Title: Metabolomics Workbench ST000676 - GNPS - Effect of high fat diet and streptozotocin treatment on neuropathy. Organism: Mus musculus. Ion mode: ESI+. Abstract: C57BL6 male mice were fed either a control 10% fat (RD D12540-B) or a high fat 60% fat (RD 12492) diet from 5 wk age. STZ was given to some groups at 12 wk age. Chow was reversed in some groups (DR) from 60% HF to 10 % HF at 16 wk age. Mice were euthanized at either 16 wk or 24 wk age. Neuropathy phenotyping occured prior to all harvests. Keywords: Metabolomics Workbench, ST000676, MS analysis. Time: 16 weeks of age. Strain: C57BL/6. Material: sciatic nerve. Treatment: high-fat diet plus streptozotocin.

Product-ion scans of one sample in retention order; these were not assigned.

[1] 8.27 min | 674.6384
strong (>30%): 674.6472
medium (5-30%): 264.2682 656.6341
weak (<5%): 184.0767 252.2685 278.2934 280.2940 282.2831 290.3026 292.2991 295.2268 644.6255 644.6488 657.4788

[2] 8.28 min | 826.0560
strong (>30%): 645.6378 807.6893
medium (5-30%): 262.2517 263.2544 627.6271 644.6391 664.6553 766.6092
weak (<5%): 276.2679 629.6418 642.6157 663.6560 685.6051 808.6934

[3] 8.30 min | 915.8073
strong (>30%): 810.6794 857.6920
medium (5-30%): 88.1132 264.2671 630.6058 630.6302 632.6356 648.6318 794.6820 795.6901 812.7139 813.7027 828.6953 857.6597

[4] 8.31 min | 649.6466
strong (>30%): 264.2691 631.6154
medium (5-30%): 252.2675 253.2735 265.2722 282.2794 619.6209
weak (<5%): 283.2810 384.3873 385.3865

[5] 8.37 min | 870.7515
strong (>30%): 794.6864 870.7454
medium (5-30%): 632.6328 812.6966
weak (<5%): 59.0634 184.0730 264.2683 614.6191 650.6458 867.9702

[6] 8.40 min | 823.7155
strong (>30%): 614.6241 616.6326 632.6352 794.6880
medium (5-30%): 184.0767 264.2719 265.2792 282.2835 417.3326 602.6193 602.6386 642.6401 659.6426 764.6194

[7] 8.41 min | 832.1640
strong (>30%): 651.6461 669.6567
medium (5-30%): 184.0733 633.6352 650.6478 652.6503 668.6492 670.6561 832.1734
weak (<5%): 185.0762 266.2828 284.2921 384.3834 796.6866

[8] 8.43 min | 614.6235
strong (>30%): 264.2683 579.5325 614.6166
medium (5-30%): 313.2740 341.3046
weak (<5%): 327.2864 597.5443

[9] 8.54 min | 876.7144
strong (>30%): 691.6456 818.6656
medium (5-30%): 184.0727 689.6476 690.6523 735.6257 870.6818
weak (<5%): 577.5285

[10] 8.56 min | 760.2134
strong (>30%): 760.2215
medium (5-30%): 184.0734 281.0510
weak (<5%): 221.0825 282.0507 283.0516 343.0150 357.0712 417.0417 429.0948 430.0855 431.0858 503.1011 505.1080

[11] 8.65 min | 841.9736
strong (>30%): 184.0731 661.6668 679.6786
medium (5-30%): 658.6404 660.6580 678.6741 782.6289 823.7153 837.6816 838.6780 839.7112
weak (<5%): 293.3057 782.5780 816.6969

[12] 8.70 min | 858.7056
strong (>30%): 840.7202 858.7100
medium (5-30%): 311.2577 425.3992 659.6476 660.6541 661.6110 677.6667 678.6664 679.6245 696.6838
weak (<5%): 184.0736 264.2687 676.6596

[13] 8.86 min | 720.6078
strong (>30%): 605.5469 720.6067
medium (5-30%): 310.3113 421.3314 423.3506 579.5325 601.5184
weak (<5%): 184.0733 282.2821 283.2850 313.2764 339.2918 340.2968 703.5958

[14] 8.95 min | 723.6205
strong (>30%): 663.4552
medium (5-30%): 495.2578 495.2827 551.3289 607.3895 705.6918 705.7334 706.4647 706.5015 706.5325
weak (<5%): 59.0623 59.0660 309.0515 632.6168

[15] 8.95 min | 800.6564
strong (>30%): 782.6525 800.6504
medium (5-30%): 392.2891 409.3660 602.5836 620.6027 659.6265
weak (<5%): 184.0759 264.2640 411.3785 411.3958 423.3846 638.6078 659.5917

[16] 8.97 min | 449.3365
strong (>30%): 59.0627 449.3431
medium (5-30%): 321.2044 336.1916

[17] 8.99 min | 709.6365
strong (>30%): 408.3195 410.3343 604.5364
medium (5-30%): 407.3122 409.3333 411.3465 412.3535 435.3530 436.3500 576.5051 603.5338
weak (<5%): 263.2420 522.4611 575.4905

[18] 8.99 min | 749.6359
strong (>30%): 749.6303
medium (5-30%): 59.0639 184.0703
weak (<5%): 133.1012 184.0862 185.0764 608.5596 634.5834 634.5994 732.5793

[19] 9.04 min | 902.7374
strong (>30%): 844.6777 902.7354
medium (5-30%): 184.0734 717.6711
weak (<5%): 603.5297 605.5490 631.4811 867.7485 885.7562 894.7057 898.7433

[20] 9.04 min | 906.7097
strong (>30%): 906.6964
medium (5-30%): 765.6766 848.6955
weak (<5%): 184.0720 701.6334 723.6230 847.5952 847.6222 847.6620 847.7010 873.7122 889.5893 894.6688 894.6958

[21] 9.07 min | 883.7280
strong (>30%): 872.7093
medium (5-30%): 184.0730 711.6260 835.6160
weak (<5%): 873.7114

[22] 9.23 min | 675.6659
strong (>30%): 640.6288
medium (5-30%): 360.3527 675.6667
weak (<5%): 658.6370

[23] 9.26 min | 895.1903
strong (>30%): 711.6271 835.6200
medium (5-30%): 146.9814 689.6386 712.6301 836.6234 895.1948
weak (<5%): 690.6500 891.8320

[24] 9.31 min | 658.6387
strong (>30%): 640.6279
medium (5-30%): 360.3517 658.6465

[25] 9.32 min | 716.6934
strong (>30%): 716.6957
medium (5-30%): 59.0619 378.2859 575.5023 601.5117 601.5326
weak (<5%): 133.0835 184.0783 339.2868 339.2965 575.5364 575.5674 699.4853 699.5488

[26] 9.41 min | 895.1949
strong (>30%): 711.6237 835.6175 895.1933
medium (5-30%): 146.9813 576.5067 577.5078 603.5247 689.6436 712.6259 836.6180 859.7640
weak (<5%): 579.5274 690.6415 877.7716

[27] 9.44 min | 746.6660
strong (>30%): 184.0731 605.5539
medium (5-30%): 425.3998 631.5621 729.6555
weak (<5%): 287.2353 339.2849 361.2761 711.6273 729.6245

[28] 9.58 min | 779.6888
strong (>30%): 744.6200
medium (5-30%): 59.0633 221.0436 473.3362 474.3342 521.4475 575.5101 577.5156 606.5381 638.5674 726.6227 743.6205 744.6647 762.6383

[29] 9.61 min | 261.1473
strong (>30%): 98.9749 139.9980 141.0137
medium (5-30%): 99.9789 160.0347

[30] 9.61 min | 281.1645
strong (>30%): 149.0233 150.0267 151.0282
medium (5-30%): 206.0910 207.0915 281.1646
weak (<5%): 121.0268 122.0323 123.0341 205.0873

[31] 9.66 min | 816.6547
strong (>30%): 519.4413 545.4581 573.4886 599.5047 799.6825
medium (5-30%): 184.0737 517.4262 521.4556 547.4717 571.4724 575.5035 601.5192
weak (<5%): 263.2386 781.6757

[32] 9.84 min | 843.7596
strong (>30%): 522.4608 544.4449 546.4601 548.4750 570.4578 572.4751 574.4902 575.5052 576.5083 598.4926 600.5061 602.5227 826.7017
medium (5-30%): 601.5179

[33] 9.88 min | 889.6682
strong (>30%): 889.6746
medium (5-30%): 88.1127
weak (<5%): 89.0722 89.1159 184.0732 185.0736 577.5374 589.4810 601.5209 602.5224 704.6559 788.6207 823.6856 886.8330

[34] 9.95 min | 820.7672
strong (>30%): 520.4440 521.4525 522.4613 523.4643 546.4594 547.4665 548.4771 549.4807 574.4915 575.4958 576.5054 577.5092 603.5266 803.7042

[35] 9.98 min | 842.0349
strong (>30%): 184.0746 823.7171
medium (5-30%): 125.0025 422.4424 423.4423 577.5075 764.4882

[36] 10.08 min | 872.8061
strong (>30%): 184.0731 573.4861 574.4913 575.4988 576.5068 577.5091 598.4921 599.4974 601.5145 855.7369
medium (5-30%): 572.4755 597.4869 600.5081 837.7260

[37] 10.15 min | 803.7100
strong (>30%): 803.7036
medium (5-30%): 521.4558 523.4687 547.4714 549.4882 575.5021 662.6146
weak (<5%): 184.0712 239.2392 263.2450 577.5425 688.6180 688.6417 785.6957

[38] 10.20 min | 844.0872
strong (>30%): 184.0735
medium (5-30%): 573.4897 659.5917 689.6567
weak (<5%): 547.4705 549.4835 601.5131 659.6315 827.6744 827.7110

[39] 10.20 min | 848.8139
strong (>30%): 548.4767 549.4830 550.4908 551.4939 574.4911 575.4958 576.5058 577.5090 603.5264 831.7344
medium (5-30%): 547.4720 573.4880 601.5189 602.5234

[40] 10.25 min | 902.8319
strong (>30%): 601.5103 602.5156 603.5215 604.5279 605.5311 885.7709
medium (5-30%): 184.0723 600.5041 867.7623 884.7653
weak (<5%): 599.5017 606.5449 607.5443 899.9171

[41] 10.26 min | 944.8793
strong (>30%): 88.1127
medium (5-30%): 89.1149
weak (<5%): 102.1276

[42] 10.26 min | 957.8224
strong (>30%): 102.1277
medium (5-30%): 103.1308 870.6916
weak (<5%): 60.0832 103.0869 954.8472

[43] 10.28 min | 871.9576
strong (>30%): 184.0735 573.4828 575.5026 577.5164 599.5030 855.7434
medium (5-30%): 574.4876 576.4973 600.5043 601.5159 854.7407
weak (<5%): 263.2365 598.4988 837.7359

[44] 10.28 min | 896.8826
strong (>30%): 551.5027 623.5031
medium (5-30%): 293.2263 311.2377 313.2732 879.7440
weak (<5%): 239.2365 549.4856 575.5037 599.5026 893.9053

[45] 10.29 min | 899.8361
strong (>30%): 599.5013 600.5051 601.5168 602.5201 604.5348 882.7606
medium (5-30%): 261.2213 263.2368 339.2899 576.5070 603.5364 626.5234 864.7527 896.9195

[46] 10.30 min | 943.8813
strong (>30%): 88.1130
medium (5-30%): 89.1167

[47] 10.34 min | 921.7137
strong (>30%): 921.7267
weak (<5%): 88.1143 89.1148 116.1453 576.5002 577.5183 614.8855 614.9165 615.9020 616.8857 616.9113 623.5156 853.7128 918.8138

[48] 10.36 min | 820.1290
strong (>30%): 521.4534 547.4739 549.4828 575.5179 761.5774 803.7161
medium (5-30%): 124.9990 184.0792

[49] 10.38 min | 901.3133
strong (>30%): 601.5172 602.5215 603.5328 604.5367
medium (5-30%): 883.7691 884.7757
weak (<5%): 263.2338 265.2525 339.2892 578.5209 579.5228 627.5261

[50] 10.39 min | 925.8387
strong (>30%): 578.5219 603.5345 604.5376 625.5182 626.5222 652.5376 908.7772
medium (5-30%): 339.2895 576.5046 577.5172 601.5182 602.5227 628.5361 651.5328

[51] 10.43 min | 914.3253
strong (>30%): 609.8666 610.8742 914.3280
medium (5-30%): 611.8790 612.8837 613.8906
weak (<5%): 608.8569 614.8906 616.5455

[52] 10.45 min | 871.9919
strong (>30%): 184.0716
medium (5-30%): 185.0793 573.5075 574.4828 575.5052 576.5109 600.5385 686.6046 853.7534 854.7541 868.9194
weak (<5%): 574.5157 598.4773 601.5112

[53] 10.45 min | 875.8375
strong (>30%): 575.5012 576.5045 577.5159 578.5197 601.5165 602.5206 604.5346 858.7607
medium (5-30%): 263.2370 573.4874 574.4909 603.5358 840.7512 872.9951

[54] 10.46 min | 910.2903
strong (>30%): 910.2996
medium (5-30%): 605.8395 606.8473 607.8537 608.8594 609.8698 610.8765 611.8782
weak (<5%): 601.5162 603.5315 612.8784 627.5375 883.7808 900.7985

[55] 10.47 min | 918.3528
strong (>30%): 613.8903 918.3507
medium (5-30%): 612.8848 614.8965
weak (<5%): 611.9081

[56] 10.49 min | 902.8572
strong (>30%): 601.5155 602.5209 603.5258 604.5369 605.5399 885.7808
medium (5-30%): 577.5154 599.5035 600.5074 607.5559 628.5389 629.5433 867.7719 899.9265

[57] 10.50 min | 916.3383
strong (>30%): 611.8791 612.8855 916.3391
medium (5-30%): 613.8900
weak (<5%): 602.5233 610.8721 614.8948 616.5379 618.5569

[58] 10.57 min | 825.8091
strong (>30%): 551.5012 552.5045
weak (<5%): 524.4749 580.5356

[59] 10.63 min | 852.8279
strong (>30%): 552.5056 553.5089 578.5219 579.5249
medium (5-30%): 551.5007 577.5184
weak (<5%): 550.4890 580.5367 581.5419 835.7625

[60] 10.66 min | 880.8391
strong (>30%): 578.5151 579.5226 580.5286 581.5312 605.5381 606.5400 607.5450
medium (5-30%): 576.4976 577.5074 582.5402 583.5494 604.5362 863.7970
weak (<5%): 609.5616

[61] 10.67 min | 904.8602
strong (>30%): 602.5210 603.5279 604.5353 605.5393 606.5526 607.5542 887.7954
medium (5-30%): 577.5120 601.5186 630.5530 631.5564 869.7846 901.9346
weak (<5%): 576.5061

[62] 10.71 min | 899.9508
strong (>30%): 599.5040 600.5054 601.5189 602.5179 882.7599
medium (5-30%): 184.0732 578.5222 603.5281 604.5372
weak (<5%): 617.5477 626.5209

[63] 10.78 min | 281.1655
strong (>30%): 149.0237 150.0273 151.0285
medium (5-30%): 206.0900 207.0927 281.1665
weak (<5%): 121.0283 122.0319 123.0335 205.0854

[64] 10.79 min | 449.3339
strong (>30%): 59.0619
medium (5-30%): 88.1119 102.1283

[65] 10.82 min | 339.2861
strong (>30%): 339.2904
medium (5-30%): 321.2726
weak (<5%): 55.0571 69.0700 83.0909 95.0818 97.0618 97.1056 107.9658 121.1001 135.1181 213.1485 238.0938 256.1672

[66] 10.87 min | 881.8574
strong (>30%): 578.5201 579.5239 580.5313 581.5388 582.5423 606.5513 607.5558 608.5524
medium (5-30%): 577.5204 605.5530

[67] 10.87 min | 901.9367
strong (>30%): 601.5164 602.5198 604.5356
medium (5-30%): 184.0729 603.5300 884.7752
weak (<5%): 600.5030 898.9270

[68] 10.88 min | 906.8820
strong (>30%): 603.5343 604.5371 605.5422 606.5517 607.5557
medium (5-30%): 578.5209 579.5227 608.5684 609.5710 632.5656 633.5706 889.8109
weak (<5%): 577.5135 903.9390

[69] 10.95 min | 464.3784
strong (>30%): 74.0983 464.3748
medium (5-30%): 431.0801 447.1292
weak (<5%): 88.1133 102.1376 223.0607 343.0233 429.0815 447.0978

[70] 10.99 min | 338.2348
strong (>30%): 59.0630 60.0639 60.0829 149.0267
medium (5-30%): 69.0746 88.1123 101.0611 135.1194 205.0916 256.2844 279.1562 303.3010 321.3148
weak (<5%): 97.1074

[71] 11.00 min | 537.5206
strong (>30%): 281.0620 282.0481 282.2787 416.0296
medium (5-30%): 99.1177
weak (<5%): 71.0855 73.0469

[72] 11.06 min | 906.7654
strong (>30%): 605.5487 607.5637
medium (5-30%): 577.5187 579.5338 633.5812
weak (<5%): 265.2520 603.6188 889.8222 903.9476

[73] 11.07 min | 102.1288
strong (>30%): 60.0472 102.1282
medium (5-30%): 58.0679 60.0835 74.0990
weak (<5%): 57.0721 72.0827

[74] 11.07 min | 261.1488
strong (>30%): 98.9769 99.9803 139.9993 160.0425 178.0605 242.9735
medium (5-30%): 88.1089 98.9846

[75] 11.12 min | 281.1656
strong (>30%): 149.0230 150.0265 151.0285
medium (5-30%): 206.0890 207.0913 281.1652
weak (<5%): 121.0291 122.0335 123.0348 205.0871

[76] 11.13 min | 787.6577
strong (>30%): 787.6615
medium (5-30%): 184.0741
weak (<5%): 185.0726 607.6292 625.6188 633.5643 689.6127 689.6712 769.6329

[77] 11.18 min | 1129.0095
strong (>30%): 1129.0116
medium (5-30%): 575.5001 577.5227 829.7291 831.7399 855.7394
weak (<5%): 551.5013 573.4913 599.4996 601.5222 603.5326 857.7603 1111.9722 1112.0190

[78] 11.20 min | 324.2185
strong (>30%): 149.0233 205.0842 279.1612 324.2152
medium (5-30%): 113.0545
weak (<5%): 86.0948 282.0843 307.1995

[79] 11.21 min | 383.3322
strong (>30%): 301.1396 383.3290

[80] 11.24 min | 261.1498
strong (>30%): 98.9762 201.0256
medium (5-30%): 140.0058 159.0262 160.0031 201.0506 201.0726 201.1237 219.0902 242.9701

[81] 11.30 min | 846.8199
strong (>30%): 549.4877 573.4837 575.5010 575.5710 661.6088
medium (5-30%): 184.0721 517.4945 547.4717 547.5417 549.5610 551.5016 573.5575 601.5151 788.6128

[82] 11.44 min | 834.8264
strong (>30%): 563.5756 834.8271
medium (5-30%): 505.4968 533.5258 535.5432 561.5607 747.4905
weak (<5%): 519.5194 575.5731 577.5829 589.5913 591.6042 774.5320 817.8088

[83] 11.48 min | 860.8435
strong (>30%): 675.6270 860.8422
medium (5-30%): 184.0730 533.5272 561.5612 563.5712 587.5765 589.5921
weak (<5%): 559.5438 563.5042 575.4959 589.5131 617.6312 843.8179

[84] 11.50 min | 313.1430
strong (>30%): 91.0542 149.0230 205.0837 313.1444
medium (5-30%): 105.0291 121.0241 212.1284 239.0724 269.0345 281.2493 296.1984
weak (<5%): 65.0392 194.9974 206.0903

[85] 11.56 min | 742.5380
strong (>30%): 627.5361 742.5458
medium (5-30%): 287.2358 341.3036 601.5329 725.5071
weak (<5%): 269.2273 421.2665 707.5099

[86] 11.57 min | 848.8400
strong (>30%): 549.4876 575.5023 577.5173 577.5921
medium (5-30%): 533.5329 551.5035 603.5374 663.6250
weak (<5%): 519.5159 549.5627 575.5749 576.5143 591.6060 831.7421

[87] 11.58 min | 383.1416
strong (>30%): 301.1411
medium (5-30%): 383.1432

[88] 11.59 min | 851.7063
strong (>30%): 578.5185 851.7064
medium (5-30%): 551.5004 552.5059 577.5203
weak (<5%): 550.4932 576.5105 791.4528 834.7401 848.9574

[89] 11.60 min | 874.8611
strong (>30%): 575.5033 577.5184 601.5191 689.6446
medium (5-30%): 184.0729 603.5293 603.6034 857.7587
weak (<5%): 185.0758 573.4868 576.5076 871.9734

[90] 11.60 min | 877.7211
strong (>30%): 577.5179 578.5206 604.5363
medium (5-30%): 576.5070 580.5380 603.5347 860.7792
weak (<5%): 575.5013 579.5371 606.5530 692.6628

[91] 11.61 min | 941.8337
strong (>30%): 941.8310
weak (<5%): 59.0633 854.5662 856.7352 856.7744 881.5599 881.7319 881.7689 883.7402 883.8048
